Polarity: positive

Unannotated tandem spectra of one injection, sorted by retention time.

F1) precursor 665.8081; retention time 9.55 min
```
137.1124 : 30.6
145.1174 : 29.7
186.1275 : 72.1
327.0939 : 29.7
331.1633 : 25.2
335.7482 : 27.9
439.2037 : 36.0
467.8287 : 25.2
562.3738 : 28.8
662.0526 : 36.0
662.5492 : 30.6
663.4467 : 100.0
663.9543 : 62.2
664.1596 : 27.0
```

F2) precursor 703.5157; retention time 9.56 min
```
175.1364 : 8.4
181.0841 : 8.1
194.9904 : 7.8
251.1582 : 8.1
259.0123 : 10.5
266.1736 : 11.6
351.2084 : 12.8
459.1184 : 8.1
547.2451 : 9.6
547.3717 : 10.2
699.9745 : 20.1
701.4825 : 11.9
701.8179 : 10.5
703.5149 : 100.0
```

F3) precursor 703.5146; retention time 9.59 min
```
108.0861 : 24.1
263.1938 : 12.9
357.1687 : 12.0
372.2315 : 17.0
408.2480 : 14.7
423.2206 : 13.8
525.3188 : 13.8
533.0121 : 16.5
601.4433 : 12.5
622.6556 : 15.2
680.4698 : 12.5
686.7013 : 17.4
701.1400 : 15.6
703.5130 : 100.0
```

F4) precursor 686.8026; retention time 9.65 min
```
186.9658 : 10.3
191.1100 : 11.3
283.2900 : 9.0
347.1836 : 10.3
351.2220 : 15.3
371.2445 : 14.6
563.3621 : 10.3
660.0872 : 8.3
683.4767 : 28.9
683.9845 : 27.2
684.2415 : 9.6
684.4956 : 18.3
684.9742 : 14.3
686.7968 : 100.0
```

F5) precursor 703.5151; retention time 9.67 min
```
173.0809 : 19.3
206.1420 : 14.4
233.1674 : 15.6
248.1652 : 18.1
277.7261 : 14.0
309.1769 : 14.0
563.3735 : 15.2
579.5885 : 16.9
699.8345 : 14.0
700.8286 : 14.0
700.9816 : 26.8
701.4671 : 35.4
701.7826 : 21.4
703.5200 : 100.0
```

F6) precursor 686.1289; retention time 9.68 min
```
115.0733 : 28.5
225.1569 : 22.3
242.1476 : 18.4
273.1908 : 24.0
298.1715 : 17.9
484.2311 : 19.0
496.8254 : 18.4
504.3431 : 17.3
525.3738 : 19.6
662.4446 : 19.6
683.4823 : 23.5
683.9828 : 69.8
684.4762 : 51.4
686.1292 : 100.0
```

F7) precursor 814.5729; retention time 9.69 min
```
117.0905 : 11.7
157.1203 : 29.0
159.1400 : 12.3
274.2007 : 14.2
309.2784 : 13.3
409.2808 : 12.7
447.2971 : 20.4
811.0397 : 13.3
811.3010 : 28.7
811.6023 : 30.9
812.0842 : 13.9
812.5691 : 27.8
813.0436 : 14.5
814.5760 : 100.0
```

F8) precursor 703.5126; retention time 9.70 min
```
195.8098 : 9.0
247.8201 : 9.9
330.2128 : 9.9
416.7634 : 8.5
474.8137 : 9.9
661.8316 : 9.0
667.4539 : 12.7
687.1359 : 10.7
700.2795 : 9.6
700.7877 : 9.6
701.1378 : 11.0
701.3952 : 11.3
701.4877 : 16.6
703.5103 : 100.0
```

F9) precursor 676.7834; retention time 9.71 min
```
175.1353 : 17.9
233.1770 : 15.8
247.8220 : 14.5
267.1764 : 16.2
287.1809 : 17.4
341.1644 : 14.9
545.8531 : 15.8
582.8947 : 23.0
673.1049 : 14.9
673.9642 : 29.4
674.4631 : 34.5
674.9493 : 19.2
674.9879 : 14.5
676.7912 : 100.0
```

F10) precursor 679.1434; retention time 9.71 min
```
81.0295 : 16.0
175.1301 : 9.2
204.1626 : 9.5
247.8261 : 9.7
302.2036 : 9.7
306.2046 : 9.5
331.7423 : 10.0
486.3283 : 16.9
675.9633 : 15.8
676.0200 : 11.7
676.7824 : 100.0
677.1174 : 90.8
677.3974 : 10.0
677.4478 : 42.1
```

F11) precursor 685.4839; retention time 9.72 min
```
99.1162 : 18.4
233.1809 : 25.0
266.8532 : 22.4
348.9166 : 21.7
351.2375 : 21.7
415.2634 : 26.3
493.0726 : 21.1
496.3285 : 19.7
663.2808 : 20.4
674.5735 : 22.4
682.4692 : 36.8
682.9952 : 27.0
683.4764 : 100.0
683.9742 : 73.7
```

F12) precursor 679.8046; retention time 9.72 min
```
117.0898 : 17.6
186.1222 : 41.9
244.1663 : 30.1
267.1751 : 18.9
554.3772 : 12.8
635.8967 : 14.9
669.4592 : 13.5
676.5251 : 11.8
676.7795 : 46.3
676.8571 : 11.8
677.1188 : 100.0
677.4587 : 80.4
677.7907 : 36.8
678.1141 : 12.2
```

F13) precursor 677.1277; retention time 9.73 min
```
81.0287 : 57.0
109.0843 : 45.3
117.0904 : 55.8
203.0515 : 40.7
349.2568 : 40.7
389.2460 : 100.0
438.2851 : 45.3
457.0738 : 40.7
639.0692 : 57.0
661.7133 : 44.2
673.5448 : 43.0
673.9681 : 67.4
674.4847 : 41.9
675.1249 : 41.9
```

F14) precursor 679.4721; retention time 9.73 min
```
185.1185 : 12.8
228.8183 : 13.0
244.1660 : 15.9
247.8299 : 14.6
267.1807 : 15.1
286.8590 : 16.9
305.1943 : 14.1
583.3965 : 13.8
676.1072 : 14.1
676.4553 : 13.3
676.7896 : 82.6
677.1161 : 100.0
677.4562 : 28.6
679.4670 : 17.7
```

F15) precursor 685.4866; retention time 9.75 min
```
121.0662 : 26.4
182.0734 : 23.2
215.1465 : 33.6
247.8352 : 46.4
319.2299 : 27.2
331.2128 : 25.6
454.9487 : 26.4
495.8343 : 26.4
515.1732 : 24.8
662.4663 : 24.8
682.9613 : 30.4
683.4789 : 72.8
683.5231 : 28.8
683.9835 : 100.0
```

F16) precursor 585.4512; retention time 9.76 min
```
101.0694 : 5.2
189.0408 : 6.3
230.0967 : 6.9
304.2675 : 5.0
309.1367 : 5.2
321.1369 : 7.1
331.1160 : 5.6
529.3872 : 8.8
557.4456 : 5.4
582.4110 : 6.3
583.2888 : 5.2
583.3843 : 5.2
583.4629 : 5.9
585.4495 : 100.0
```

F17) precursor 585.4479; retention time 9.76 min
```
80.9462 : 5.4
246.8813 : 4.4
248.8483 : 3.1
249.1174 : 3.0
266.1517 : 3.1
293.1455 : 3.1
339.1356 : 3.8
411.6873 : 3.1
506.3409 : 3.1
542.8990 : 3.2
542.9373 : 3.3
582.8682 : 3.2
583.2750 : 4.7
585.4508 : 100.0
```

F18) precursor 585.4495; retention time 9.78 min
```
80.9491 : 2.4
83.0891 : 2.1
104.9934 : 1.8
113.1403 : 1.9
123.0403 : 2.8
129.0546 : 2.1
167.1775 : 2.0
200.9610 : 2.4
210.0851 : 1.9
311.1027 : 2.1
365.2760 : 2.9
559.0328 : 2.0
583.4592 : 2.4
585.4499 : 100.0
```

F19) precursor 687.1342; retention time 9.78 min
```
117.0932 : 3.6
175.1343 : 4.0
186.1234 : 3.5
256.0403 : 3.5
667.8013 : 3.2
667.8409 : 3.5
678.1512 : 3.2
683.5589 : 5.9
683.9805 : 3.8
684.4536 : 8.0
684.4973 : 3.8
684.9824 : 4.0
685.4648 : 10.1
687.1342 : 100.0
```

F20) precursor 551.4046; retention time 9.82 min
```
155.1078 : 15.8
158.9673 : 12.1
161.0207 : 12.1
165.1616 : 14.7
195.0603 : 13.7
213.9929 : 16.3
317.1810 : 13.7
328.2609 : 13.2
375.0331 : 14.7
494.0013 : 11.6
508.3062 : 11.6
547.0332 : 14.2
548.3802 : 15.8
551.4026 : 100.0
```

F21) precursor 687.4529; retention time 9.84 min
```
108.0865 : 34.5
122.0658 : 27.4
190.9030 : 34.5
247.8187 : 38.9
257.1591 : 33.6
388.2762 : 28.3
395.1647 : 31.8
448.2910 : 33.6
588.3669 : 27.4
643.1738 : 32.7
661.4826 : 28.3
684.5367 : 36.3
684.9875 : 31.0
685.4360 : 100.0
```

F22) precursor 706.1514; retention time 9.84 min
```
81.0305 : 6.8
101.0927 : 6.6
329.1504 : 7.6
367.7357 : 9.4
438.2822 : 12.3
454.8491 : 7.3
610.3566 : 9.4
621.5727 : 8.0
702.5036 : 19.6
703.5183 : 100.0
703.5984 : 8.7
703.8121 : 8.0
704.0164 : 72.7
704.5214 : 22.4
```

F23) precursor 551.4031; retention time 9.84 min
```
99.1168 : 8.7
147.0253 : 10.0
153.0637 : 13.0
231.0570 : 10.8
235.0777 : 9.5
285.2833 : 11.7
299.0575 : 9.1
333.1956 : 10.8
341.9581 : 9.5
351.1440 : 10.8
488.1006 : 10.8
495.2632 : 10.4
549.3591 : 19.9
551.4089 : 100.0
```

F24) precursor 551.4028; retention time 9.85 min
```
101.0692 : 6.5
123.0775 : 4.5
133.0264 : 5.0
211.0963 : 8.2
237.1491 : 7.0
307.1336 : 4.7
365.0451 : 5.5
509.3676 : 4.4
525.4181 : 4.4
548.3751 : 5.5
548.5869 : 6.0
548.6857 : 4.9
549.2816 : 4.9
551.4046 : 100.0
```

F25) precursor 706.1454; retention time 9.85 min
```
207.1291 : 9.8
248.1701 : 9.0
259.0971 : 9.5
311.1572 : 8.4
371.2402 : 9.8
373.2501 : 8.7
387.2424 : 8.4
479.1812 : 10.4
687.1335 : 12.4
703.4354 : 8.7
703.5089 : 78.0
704.0179 : 100.0
704.5155 : 53.2
706.1512 : 48.0
```

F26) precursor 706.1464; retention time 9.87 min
```
108.0864 : 10.8
214.1405 : 12.0
237.1021 : 10.8
291.0803 : 10.5
695.5856 : 14.1
699.4749 : 11.7
702.4935 : 17.8
702.9943 : 24.0
703.3895 : 13.2
703.4453 : 11.7
703.5161 : 100.0
704.0182 : 72.9
704.5137 : 37.8
706.1472 : 62.2
```

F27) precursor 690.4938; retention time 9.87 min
```
108.0883 : 8.5
214.1482 : 5.8
267.1632 : 6.8
351.2267 : 6.1
640.9431 : 5.8
686.7979 : 53.4
687.1333 : 91.6
687.3901 : 10.4
687.4709 : 100.0
687.8025 : 30.9
688.0001 : 6.8
688.1393 : 7.3
688.4599 : 10.8
690.5037 : 23.7
```

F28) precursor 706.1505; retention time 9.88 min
```
117.0919 : 8.9
233.1750 : 9.3
234.0816 : 8.7
571.0681 : 7.8
687.1430 : 12.2
702.4882 : 9.8
702.9932 : 18.4
703.1422 : 8.0
703.3453 : 7.8
703.5159 : 100.0
704.0180 : 72.9
704.4937 : 24.2
704.5192 : 24.7
706.1458 : 93.3
```

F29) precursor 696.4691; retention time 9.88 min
```
173.1237 : 9.1
190.9034 : 12.3
208.1469 : 9.1
247.1514 : 21.4
307.0288 : 11.7
331.2372 : 11.7
366.2676 : 15.1
380.2212 : 10.1
496.8293 : 9.8
612.4363 : 9.5
641.4321 : 10.1
694.1681 : 10.4
694.4821 : 14.2
696.4636 : 100.0
```

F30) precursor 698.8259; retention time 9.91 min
```
157.1231 : 7.4
248.1666 : 11.5
267.1797 : 11.1
273.1831 : 15.3
367.1807 : 7.8
502.3112 : 8.9
551.4144 : 7.4
681.4636 : 7.8
695.4802 : 15.9
695.9771 : 7.2
696.1329 : 51.3
696.4669 : 100.0
696.8027 : 44.3
697.1364 : 30.9
```

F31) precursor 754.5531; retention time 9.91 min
```
122.1035 : 9.2
133.0185 : 9.6
223.1636 : 8.9
270.2092 : 11.6
298.1343 : 8.9
443.0679 : 9.2
554.3612 : 9.6
618.4017 : 11.9
662.5798 : 11.6
751.5101 : 32.0
752.0216 : 11.6
752.5328 : 31.3
753.0090 : 11.9
754.5481 : 100.0
```

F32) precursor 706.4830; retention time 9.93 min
```
123.0404 : 7.8
203.0606 : 9.7
247.1595 : 8.0
267.1710 : 7.0
295.1490 : 7.6
554.3485 : 7.0
648.4030 : 9.9
699.4830 : 9.3
702.9958 : 7.0
703.5128 : 40.9
704.0154 : 74.1
704.4980 : 29.6
704.8148 : 6.6
706.4801 : 100.0
```

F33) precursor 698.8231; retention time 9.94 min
```
81.0317 : 15.4
215.1467 : 20.7
233.1783 : 14.2
273.1864 : 10.5
322.7043 : 10.8
408.7671 : 10.5
429.2884 : 10.8
617.9557 : 14.2
620.3726 : 12.0
695.8975 : 14.8
696.1345 : 50.3
696.4673 : 100.0
696.7951 : 46.6
697.1448 : 41.7
```

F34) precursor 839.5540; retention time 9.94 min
```
173.0792 : 8.4
283.2583 : 24.7
319.2867 : 8.4
703.5086 : 10.1
752.0082 : 9.1
752.0449 : 9.1
755.5392 : 8.4
779.8530 : 9.4
782.5034 : 13.6
795.5538 : 9.7
835.5119 : 9.7
837.2553 : 20.8
837.5903 : 18.2
839.5651 : 100.0
```

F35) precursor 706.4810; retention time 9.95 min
```
99.0829 : 3.0
157.1315 : 5.1
175.1314 : 4.2
215.1448 : 4.3
244.1644 : 2.7
247.1595 : 2.7
388.2387 : 3.0
627.1740 : 4.0
703.5120 : 19.4
704.0148 : 21.0
704.4100 : 4.2
704.5159 : 15.1
704.8107 : 3.0
706.4852 : 100.0
```

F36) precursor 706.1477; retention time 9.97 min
```
117.0931 : 5.6
186.1191 : 4.6
299.8690 : 5.7
305.8766 : 4.5
496.8101 : 4.0
577.5289 : 4.5
702.9730 : 5.3
702.9971 : 6.0
703.3041 : 4.5
703.4810 : 13.7
703.5206 : 22.1
704.0226 : 19.1
704.5095 : 14.7
706.1466 : 100.0
```

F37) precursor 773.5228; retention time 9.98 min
```
283.2634 : 12.9
285.2716 : 9.5
310.2833 : 10.8
313.1923 : 13.8
666.7856 : 11.4
744.5693 : 12.6
752.2170 : 10.2
770.1140 : 12.3
770.5392 : 10.5
771.0280 : 9.8
771.1631 : 16.6
771.5660 : 13.5
771.7805 : 14.1
773.5170 : 100.0
```

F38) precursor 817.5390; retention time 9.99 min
```
302.2066 : 15.1
344.9010 : 16.9
351.2211 : 20.5
365.7459 : 30.6
389.2671 : 20.5
496.3414 : 30.1
554.3706 : 16.0
771.1724 : 18.3
782.5195 : 27.4
802.0152 : 16.4
813.4731 : 16.4
814.8776 : 19.2
815.5784 : 19.2
817.5419 : 100.0
```

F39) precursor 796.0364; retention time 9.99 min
```
80.9479 : 22.1
135.0899 : 20.1
242.1121 : 19.5
328.8455 : 21.5
358.2182 : 20.8
421.6930 : 21.5
515.0541 : 20.8
629.4257 : 20.8
648.9147 : 20.8
750.2496 : 26.2
761.5770 : 21.5
792.4189 : 20.1
793.5263 : 28.2
796.0312 : 100.0
```

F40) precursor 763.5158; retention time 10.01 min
```
101.0708 : 100.0
301.2858 : 10.5
380.2582 : 9.5
596.9950 : 11.9
687.7922 : 9.5
706.1364 : 11.9
706.4834 : 19.7
706.8494 : 13.0
760.5132 : 45.1
760.5609 : 10.0
761.0051 : 39.5
761.5235 : 27.6
762.0110 : 10.5
763.5248 : 36.8
```

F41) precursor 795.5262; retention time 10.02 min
```
257.1591 : 11.3
310.2932 : 11.0
408.2821 : 12.4
513.3180 : 11.0
535.3371 : 11.3
681.4802 : 11.3
716.4810 : 13.1
716.5247 : 13.1
760.5257 : 11.3
763.5451 : 13.5
791.9904 : 11.0
792.0510 : 13.5
793.5403 : 25.9
795.5331 : 100.0
```

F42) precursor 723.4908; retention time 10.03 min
```
439.2064 : 6.1
495.2646 : 11.9
551.3314 : 8.7
607.3928 : 8.7
663.4496 : 8.2
685.4355 : 100.0
686.4367 : 33.8
687.4331 : 5.3
```

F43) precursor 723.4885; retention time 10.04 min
```
439.2040 : 4.8
495.2650 : 9.0
551.3325 : 5.0
607.3868 : 5.2
663.4515 : 10.9
664.4557 : 7.6
685.4349 : 100.0
686.4394 : 30.6
```

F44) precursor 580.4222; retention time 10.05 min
```
99.1196 : 6.1
115.0760 : 5.6
120.9864 : 7.0
164.1084 : 4.7
295.1546 : 4.7
327.2196 : 4.7
328.2557 : 5.4
426.9926 : 5.2
513.2140 : 7.5
528.8871 : 6.8
541.0423 : 4.9
542.4362 : 5.6
551.8968 : 6.6
580.4261 : 100.0
```

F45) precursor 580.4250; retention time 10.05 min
```
190.9065 : 3.7
242.1271 : 3.6
255.0394 : 3.6
313.1691 : 4.0
433.2931 : 3.6
518.3676 : 3.6
524.1562 : 3.7
539.9768 : 4.4
577.6492 : 3.9
577.8525 : 4.6
578.3614 : 3.7
578.3935 : 3.9
578.7424 : 4.0
580.4192 : 100.0
```

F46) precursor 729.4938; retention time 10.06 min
```
685.4371 : 100.0
686.4397 : 51.6
687.4452 : 13.3
729.4945 : 11.7
```

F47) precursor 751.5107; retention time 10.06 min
```
478.0173 : 11.8
551.3286 : 10.5
685.4360 : 18.2
691.9118 : 9.6
696.8030 : 10.7
706.1656 : 9.4
744.8878 : 10.2
748.0230 : 12.1
748.5139 : 10.5
748.8167 : 16.5
748.8566 : 16.5
749.4886 : 13.5
749.5337 : 22.0
751.5140 : 100.0
```

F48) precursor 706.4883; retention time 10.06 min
```
99.0855 : 4.0
159.1360 : 3.8
175.0779 : 3.7
336.7202 : 4.1
439.1953 : 5.0
495.2691 : 4.1
524.8453 : 3.5
663.4648 : 4.8
664.4633 : 4.3
671.0476 : 3.3
703.5166 : 6.0
704.0106 : 4.7
704.5135 : 6.7
706.4843 : 100.0
```

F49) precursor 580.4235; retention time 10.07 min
```
113.1306 : 3.2
169.1960 : 4.0
179.0393 : 2.2
181.0220 : 2.7
211.0930 : 2.7
270.9601 : 2.4
291.2184 : 2.8
302.1381 : 2.2
372.9726 : 2.2
415.1742 : 3.0
446.2867 : 2.3
576.9152 : 3.6
577.4746 : 3.3
580.4231 : 100.0
```

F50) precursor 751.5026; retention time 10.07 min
```
87.0541 : 22.2
96.0561 : 9.5
285.1656 : 8.6
471.1597 : 9.8
583.9297 : 9.5
652.5498 : 9.8
685.4396 : 12.1
713.6911 : 9.5
748.0266 : 13.3
748.1411 : 8.1
749.0129 : 14.4
749.5108 : 40.4
749.8343 : 9.5
751.5048 : 100.0
```

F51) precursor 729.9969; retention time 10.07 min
```
685.4350 : 100.0
686.4391 : 64.7
687.4438 : 13.1
729.9927 : 8.2
```

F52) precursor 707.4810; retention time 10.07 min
```
197.1172 : 18.9
247.8311 : 17.7
251.1404 : 14.6
291.2193 : 15.4
590.6525 : 14.2
607.3862 : 14.6
663.4550 : 29.9
703.4954 : 17.7
704.0104 : 66.1
704.8181 : 23.6
705.0383 : 15.0
705.1706 : 23.2
705.4615 : 33.9
707.4813 : 100.0
```

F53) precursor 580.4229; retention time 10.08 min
```
162.9917 : 2.3
226.9510 : 2.5
228.2389 : 3.1
230.0382 : 3.3
261.1322 : 2.3
275.9858 : 3.4
303.0397 : 2.1
326.8820 : 2.3
404.9902 : 2.7
455.0029 : 3.0
497.2204 : 2.7
578.3796 : 3.7
578.4696 : 2.3
580.4240 : 100.0
```

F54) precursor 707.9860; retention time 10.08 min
```
705.5060 : 5.4
705.8112 : 5.2
706.1472 : 94.3
706.4814 : 100.0
707.9857 : 21.0
```

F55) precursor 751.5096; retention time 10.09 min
```
87.0552 : 44.9
135.1184 : 16.5
425.0813 : 21.1
671.5302 : 16.1
692.0842 : 14.2
695.8490 : 19.3
697.9202 : 19.7
725.8229 : 24.3
748.5516 : 20.6
749.0206 : 15.6
749.4960 : 37.2
749.7697 : 16.1
749.8478 : 29.8
751.5135 : 100.0
```

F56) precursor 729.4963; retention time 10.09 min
```
685.4368 : 100.0
686.4408 : 60.8
687.4451 : 11.8
725.8320 : 9.5
726.1581 : 6.0
729.4970 : 14.5
```

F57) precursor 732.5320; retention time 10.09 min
```
101.0952 : 9.1
341.0083 : 8.3
687.4457 : 25.7
688.4452 : 19.9
706.4951 : 14.2
707.4982 : 9.6
708.5377 : 10.6
728.9967 : 13.2
729.4969 : 74.1
730.0058 : 93.0
730.4960 : 77.0
730.8123 : 11.4
731.0040 : 8.8
732.5344 : 100.0
```

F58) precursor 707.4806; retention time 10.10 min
```
99.0797 : 11.9
200.1332 : 8.3
233.1647 : 8.7
305.8697 : 8.5
607.3868 : 8.3
663.4470 : 13.9
664.4540 : 10.9
703.5148 : 11.3
704.0005 : 25.1
704.5101 : 28.7
704.8196 : 10.5
705.4785 : 12.7
705.8168 : 22.8
707.4822 : 100.0
```

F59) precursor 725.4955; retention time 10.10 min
```
495.2633 : 5.2
551.3257 : 4.2
663.4535 : 10.5
664.4623 : 5.6
685.4370 : 100.0
686.4402 : 40.9
687.4410 : 8.3
725.4996 : 7.3
```

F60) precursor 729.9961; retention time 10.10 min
```
685.4346 : 100.0
686.4371 : 71.7
687.4426 : 18.5
726.1611 : 4.5
729.9979 : 11.3
```
